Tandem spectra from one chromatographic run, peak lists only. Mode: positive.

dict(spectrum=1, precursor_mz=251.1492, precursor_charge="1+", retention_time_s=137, msms={167.0554: 1000, 209.1033: 197, 149.0451: 142, 135.0802: 90, 230.0013: 53, 209.9718: 50, 149.0237: 46, 78.8875: 36, 61.0109: 34})

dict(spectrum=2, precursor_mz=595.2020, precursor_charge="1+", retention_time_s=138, msms={59.0612: 1000, 91.0580: 441, 167.0553: 147, 287.0070: 95, 357.0679: 87, 239.0947: 87, 355.0685: 70, 285.0080: 67, 371.8246: 66, 299.0633: 66, 432.2639: 57, 270.9532: 57, 182.8239: 53, 275.8459: 51, 123.8930: 51, 50.9335: 42})

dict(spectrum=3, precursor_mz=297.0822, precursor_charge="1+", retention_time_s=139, msms={283.0302: 1000, 91.0578: 290, 281.0510: 287, 237.0786: 222, 266.9991: 170, 225.0429: 166, 256.2635: 145, 73.0476: 71, 265.0197: 71})

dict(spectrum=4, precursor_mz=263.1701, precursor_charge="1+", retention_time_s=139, msms={161.0657: 1000, 179.0764: 938, 119.0191: 816, 137.0293: 589, 161.0417: 143, 101.0091: 82, 127.1621: 59, 179.0522: 58, 115.0882: 55, 140.0504: 48, 116.8681: 47})

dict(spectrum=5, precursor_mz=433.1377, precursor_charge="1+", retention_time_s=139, msms={91.0578: 1000, 359.0281: 323, 73.0476: 310, 344.9771: 192, 342.9962: 146, 346.9735: 138, 363.0225: 101, 312.2729: 94, 352.6999: 94, 415.0324: 92, 354.3800: 90, 305.1530: 84, 324.9874: 83, 359.0677: 82, 76.0894: 78, 67.0803: 67})

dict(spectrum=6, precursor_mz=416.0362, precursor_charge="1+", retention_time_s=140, msms={91.0579: 1000, 345.9764: 682, 344.9767: 256, 356.0697: 235, 73.0476: 211, 416.0364: 163, 92.0574: 132, 286.0093: 78, 92.0622: 60, 285.0115: 51, 74.0469: 50, 374.0792: 45, 262.7468: 41, 123.0670: 38, 355.0700: 38, 142.8650: 35, 214.7810: 34, 102.0203: 31, 107.8923: 30})

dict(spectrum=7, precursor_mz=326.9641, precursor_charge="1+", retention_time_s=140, msms={225.0440: 1000, 268.9798: 822, 163.1561: 562, 77.9822: 469, 54.0396: 449})

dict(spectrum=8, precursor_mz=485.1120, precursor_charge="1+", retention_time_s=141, msms={485.1117: 1000, 91.0578: 415, 428.3459: 266, 93.0547: 220, 93.9662: 216})

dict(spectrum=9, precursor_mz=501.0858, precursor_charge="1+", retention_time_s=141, msms={295.6764: 1000, 334.8174: 799, 60.9421: 794, 159.7990: 770})

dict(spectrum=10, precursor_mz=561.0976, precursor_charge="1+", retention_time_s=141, msms={394.7196: 1000, 394.3780: 910, 305.9372: 906, 388.9243: 904, 176.0101: 848, 97.9608: 844, 163.1783: 803, 50.0377: 747, 50.9290: 634})

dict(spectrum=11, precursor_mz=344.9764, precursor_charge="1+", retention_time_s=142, msms={261.0298: 1000, 268.9788: 425, 344.9758: 378, 284.2951: 294, 285.0103: 246, 249.1167: 196, 85.9008: 192, 50.0038: 159})

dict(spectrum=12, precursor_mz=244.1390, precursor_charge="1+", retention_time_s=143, msms={119.0191: 1000, 161.0658: 765, 179.0762: 640, 137.0294: 631, 142.0349: 545, 160.0454: 270, 228.0406: 148, 101.0089: 92, 226.0607: 48, 184.0816: 46, 161.0432: 37, 152.9895: 34, 202.0938: 31, 73.0939: 22, 73.0459: 21})

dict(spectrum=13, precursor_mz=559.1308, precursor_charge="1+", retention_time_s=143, msms={559.1276: 1000, 493.5150: 734, 519.9808: 707, 470.0868: 680, 77.1039: 582})

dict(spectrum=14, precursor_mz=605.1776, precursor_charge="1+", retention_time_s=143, msms={115.8506: 1000, 488.6659: 946, 358.3925: 928, 369.8417: 838, 81.0569: 825, 74.9811: 780, 56.9115: 774, 61.0441: 765, 68.9708: 757, 78.0815: 710})

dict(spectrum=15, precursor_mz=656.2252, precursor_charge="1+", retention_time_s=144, msms={256.1539: 1000, 91.0577: 999, 146.9202: 914, 75.9046: 782, 57.9493: 731})

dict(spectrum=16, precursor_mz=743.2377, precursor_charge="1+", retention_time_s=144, msms={59.0613: 1000, 587.3906: 123, 336.3816: 122, 304.0861: 121, 189.8028: 100, 56.0053: 82})

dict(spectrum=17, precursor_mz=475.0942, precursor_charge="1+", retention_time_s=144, msms={91.0581: 1000, 344.9761: 672, 415.0341: 576, 73.0475: 192, 275.8269: 190, 112.1242: 167, 92.9124: 165, 153.8735: 148, 151.8956: 136})

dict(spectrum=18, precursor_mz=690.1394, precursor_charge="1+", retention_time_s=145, msms={534.9702: 1000, 167.0552: 736, 91.0579: 710, 158.1242: 211, 359.2814: 209, 126.1667: 188, 391.1903: 185})

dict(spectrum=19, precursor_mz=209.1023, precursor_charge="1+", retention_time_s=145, msms={167.0553: 1000, 149.0234: 500, 135.0805: 456, 209.1003: 99, 149.0434: 87, 169.0345: 37, 107.0495: 36, 171.0461: 17, 140.9099: 16, 52.9603: 14})

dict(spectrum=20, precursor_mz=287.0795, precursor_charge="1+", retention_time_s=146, msms={227.0214: 1000, 227.0408: 714, 229.0018: 441, 268.9743: 356, 151.9455: 297})

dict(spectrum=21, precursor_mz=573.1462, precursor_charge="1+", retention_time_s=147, msms={260.2843: 1000, 226.0141: 902, 508.9239: 850, 266.0184: 773, 284.3532: 759, 214.2103: 748, 53.0039: 734})

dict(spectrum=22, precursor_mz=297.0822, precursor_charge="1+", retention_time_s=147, msms={283.0303: 1000, 281.0510: 355, 91.0579: 314, 266.9983: 216, 256.2633: 144, 225.0428: 107, 73.0476: 92, 237.0784: 61, 291.8534: 48, 80.9822: 39})

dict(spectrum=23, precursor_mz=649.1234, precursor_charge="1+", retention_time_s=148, msms={339.3921: 1000, 405.1687: 945, 492.7694: 919, 198.0276: 893, 71.9090: 852, 293.8836: 837, 129.1300: 806, 80.9392: 792, 64.9984: 749})

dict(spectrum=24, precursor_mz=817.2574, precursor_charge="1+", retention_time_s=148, msms={59.0612: 1000, 453.9097: 248, 383.1910: 225, 133.0731: 200})

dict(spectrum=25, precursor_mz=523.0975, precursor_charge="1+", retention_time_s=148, msms={91.0580: 1000, 359.0279: 243, 167.0553: 224, 73.0477: 187, 342.9986: 86, 387.7151: 85, 442.1476: 79, 189.0036: 79, 225.0429: 77, 272.9572: 66, 51.9428: 49})

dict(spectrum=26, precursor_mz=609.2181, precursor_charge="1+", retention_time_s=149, msms={59.0613: 1000, 501.4108: 47, 569.0692: 45, 357.0583: 43, 94.0093: 40})

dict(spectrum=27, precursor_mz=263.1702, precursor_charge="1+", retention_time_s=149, msms={119.0192: 1000, 161.0659: 896, 179.0762: 702, 137.0295: 529, 161.0424: 108, 179.0515: 106, 101.0091: 86, 203.1124: 55, 104.9928: 54, 249.2544: 45, 92.0497: 41, 64.0197: 40, 130.1382: 39, 61.8985: 34})

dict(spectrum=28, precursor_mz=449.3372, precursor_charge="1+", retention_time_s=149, msms={59.0613: 1000, 91.0579: 766, 229.2568: 223, 343.9225: 191, 55.9221: 169})

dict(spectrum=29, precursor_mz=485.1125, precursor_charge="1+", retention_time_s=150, msms={485.1133: 1000, 90.9031: 628, 71.9774: 611, 97.8781: 564, 376.7302: 541, 65.0186: 541})

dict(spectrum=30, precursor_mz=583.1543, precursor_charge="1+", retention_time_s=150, msms={91.0580: 1000, 73.0476: 165, 418.9957: 125, 490.0811: 87, 314.0304: 83, 87.9527: 70})

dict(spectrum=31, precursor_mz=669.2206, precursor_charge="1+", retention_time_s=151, msms={59.0613: 1000, 568.8922: 89, 167.0565: 77})

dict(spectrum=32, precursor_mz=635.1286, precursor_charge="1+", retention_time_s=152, msms={635.1286: 1000, 91.0582: 388, 443.7573: 277, 532.2113: 272, 61.9512: 216, 50.0223: 205})

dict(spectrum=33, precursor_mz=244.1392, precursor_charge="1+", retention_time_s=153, msms={119.0191: 1000, 161.0658: 765, 179.0763: 728, 137.0296: 664, 142.0350: 571, 160.0454: 266, 101.0090: 98, 143.0557: 48, 184.0814: 35, 161.0869: 31, 224.2353: 26})

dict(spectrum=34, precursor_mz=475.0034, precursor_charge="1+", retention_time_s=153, msms={91.0580: 1000, 73.0475: 173, 475.0074: 141, 304.0715: 134, 350.7672: 129, 341.8286: 129})

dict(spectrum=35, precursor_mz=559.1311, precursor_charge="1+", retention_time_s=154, msms={83.0051: 1000, 145.1414: 909, 80.0829: 857, 131.9406: 847})

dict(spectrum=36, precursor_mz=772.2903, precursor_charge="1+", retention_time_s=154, msms={225.1579: 1000, 157.9528: 903, 124.9391: 826, 86.9123: 807})

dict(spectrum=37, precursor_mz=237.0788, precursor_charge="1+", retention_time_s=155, msms={237.0797: 1000, 223.0647: 381, 134.6669: 261, 182.6081: 241, 138.4180: 230, 116.0477: 226, 59.3313: 226, 57.7328: 217, 106.2275: 216, 60.2236: 192, 54.7995: 181})

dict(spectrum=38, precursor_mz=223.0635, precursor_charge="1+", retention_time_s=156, msms={223.0634: 1000, 91.0580: 146, 207.0323: 142, 110.8425: 54, 135.0308: 54})

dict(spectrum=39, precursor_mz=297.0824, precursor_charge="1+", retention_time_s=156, msms={283.0305: 1000, 281.0510: 310, 91.0579: 198, 256.2635: 149, 266.9993: 139, 225.0433: 127, 73.0476: 77, 159.1992: 54, 276.0024: 50, 265.0219: 50, 126.0151: 49, 185.1648: 47, 108.8740: 44})

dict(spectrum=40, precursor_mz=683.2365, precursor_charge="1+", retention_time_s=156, msms={59.0612: 1000, 624.8657: 275, 547.9324: 240, 65.9736: 222})

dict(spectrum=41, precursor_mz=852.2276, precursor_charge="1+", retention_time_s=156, msms={167.7512: 1000, 335.8165: 971, 390.7158: 896, 124.5416: 832, 69.9047: 696})

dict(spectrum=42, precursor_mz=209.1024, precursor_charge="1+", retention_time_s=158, msms={167.0555: 1000, 149.0234: 921, 135.0806: 497, 149.0451: 77, 209.1019: 70, 169.0347: 59, 167.0332: 49, 107.0497: 31, 137.0122: 18})

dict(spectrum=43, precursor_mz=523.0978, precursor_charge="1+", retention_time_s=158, msms={91.0580: 1000, 359.0285: 434, 73.0476: 396, 277.0091: 282, 404.7388: 267, 395.7047: 258, 271.1054: 236, 129.9834: 229, 96.0169: 210, 97.9729: 207})

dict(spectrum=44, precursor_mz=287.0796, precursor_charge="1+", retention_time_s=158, msms={227.0214: 1000, 91.8696: 408, 223.0964: 394, 86.9462: 376, 124.0224: 357, 85.0368: 339})

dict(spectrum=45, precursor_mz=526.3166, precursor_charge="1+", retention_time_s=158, msms={135.0806: 1000, 496.1025: 1000, 91.3047: 732, 74.8061: 713, 56.6239: 694, 85.5785: 663, 58.9562: 583})

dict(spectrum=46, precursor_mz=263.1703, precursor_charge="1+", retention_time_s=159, msms={119.0191: 1000, 161.0659: 853, 179.0763: 650, 137.0294: 585, 161.0411: 156, 179.0529: 91, 101.0090: 65, 104.9931: 61, 78.9130: 39, 160.0445: 39, 137.8232: 38, 56.8941: 33})

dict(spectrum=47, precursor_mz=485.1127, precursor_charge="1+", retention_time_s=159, msms={485.1131: 1000, 433.1494: 669, 248.7422: 593, 253.8363: 488, 203.8498: 487})

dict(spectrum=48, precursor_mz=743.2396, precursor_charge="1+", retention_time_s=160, msms={59.0613: 1000, 549.6459: 137, 356.6599: 131, 357.1981: 115, 71.8973: 103})

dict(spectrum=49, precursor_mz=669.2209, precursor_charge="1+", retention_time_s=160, msms={59.0613: 1000, 91.0580: 450, 167.0559: 254, 455.2872: 241, 420.1381: 236, 201.0944: 227, 414.0791: 216})

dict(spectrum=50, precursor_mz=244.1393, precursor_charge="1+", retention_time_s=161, msms={119.0192: 1000, 161.0659: 798, 179.0763: 728, 137.0295: 667, 142.0350: 659, 160.0453: 241, 101.0090: 94, 161.0400: 48, 102.0719: 32, 147.0471: 25, 85.9068: 24})

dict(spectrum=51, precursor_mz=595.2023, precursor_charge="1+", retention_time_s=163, msms={59.0613: 1000, 91.0579: 947, 184.0283: 413, 87.1022: 375, 189.2272: 343, 60.9066: 306})

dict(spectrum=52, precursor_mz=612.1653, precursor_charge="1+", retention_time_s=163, msms={536.8044: 1000, 425.5079: 917, 342.2477: 917, 315.9199: 899, 78.0783: 892})

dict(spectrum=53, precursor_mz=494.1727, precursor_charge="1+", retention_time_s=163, msms={86.2378: 1000, 86.3027: 990, 69.1248: 985, 133.2334: 968, 228.9841: 950, 93.5110: 879, 63.6660: 815, 50.7728: 749})

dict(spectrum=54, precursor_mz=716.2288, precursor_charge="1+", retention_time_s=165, msms={309.9749: 1000, 289.4745: 887, 100.6698: 780, 70.5714: 742, 83.9860: 718, 167.4158: 711, 66.8176: 668, 57.9530: 627, 50.8036: 619})

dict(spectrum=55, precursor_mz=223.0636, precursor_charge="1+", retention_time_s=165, msms={223.0637: 1000, 207.0324: 191, 91.0581: 124, 154.9121: 75, 144.1482: 72, 51.0001: 56})

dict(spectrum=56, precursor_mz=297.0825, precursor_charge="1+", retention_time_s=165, msms={283.0306: 1000, 281.0511: 354, 91.0579: 268, 266.9996: 245, 256.2641: 194, 73.0478: 98, 225.0424: 88, 234.2077: 73, 220.2553: 68, 88.0051: 63, 131.8331: 60})

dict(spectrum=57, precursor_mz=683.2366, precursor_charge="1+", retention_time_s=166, msms={141.8266: 1000, 399.2169: 985, 458.4750: 979, 589.7730: 979, 385.1928: 899, 396.7524: 872})

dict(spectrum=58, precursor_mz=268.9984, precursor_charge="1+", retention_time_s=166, msms={104.9928: 1000, 208.8900: 257, 132.1365: 213, 81.8718: 205})

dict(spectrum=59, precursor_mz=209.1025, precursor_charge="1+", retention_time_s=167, msms={167.0553: 1000, 149.0233: 697, 135.0804: 672, 149.0452: 77, 169.0350: 55, 209.1007: 50, 167.0340: 40, 107.0497: 27})

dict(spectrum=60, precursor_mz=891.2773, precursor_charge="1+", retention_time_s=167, msms={92.1555: 1000, 221.3902: 824, 90.3217: 802, 152.6191: 771, 68.1614: 759, 118.5037: 748})

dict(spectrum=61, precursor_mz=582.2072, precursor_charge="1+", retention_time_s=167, msms={237.0790: 1000, 108.9974: 975, 178.0845: 961, 555.8867: 906, 462.2032: 828, 181.8366: 817, 273.9090: 793, 116.0824: 728, 65.0118: 727})

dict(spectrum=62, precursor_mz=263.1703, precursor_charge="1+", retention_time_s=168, msms={161.0658: 1000, 119.0192: 855, 179.0764: 831, 137.0295: 581, 161.0402: 128, 179.0518: 86, 101.0089: 66, 203.1127: 55, 104.9927: 40, 143.0549: 34, 167.8138: 32, 139.9923: 27, 73.9061: 25})

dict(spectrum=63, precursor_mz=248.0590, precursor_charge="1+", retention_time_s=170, msms={225.0434: 1000, 64.3689: 420, 94.7388: 404, 62.0814: 358})

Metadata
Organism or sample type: Homo sapiens
MS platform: Thermo Scientific Q Exactive Orbitrap
Method: lipidomics positive mode
Treatment: intracerebroventricular transplantation of allogeneic neural stem cells
Time: run-in end (before transplantation)
Material: cerebrospinal fluid
Clinical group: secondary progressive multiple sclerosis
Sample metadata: time group: REND
Dataset: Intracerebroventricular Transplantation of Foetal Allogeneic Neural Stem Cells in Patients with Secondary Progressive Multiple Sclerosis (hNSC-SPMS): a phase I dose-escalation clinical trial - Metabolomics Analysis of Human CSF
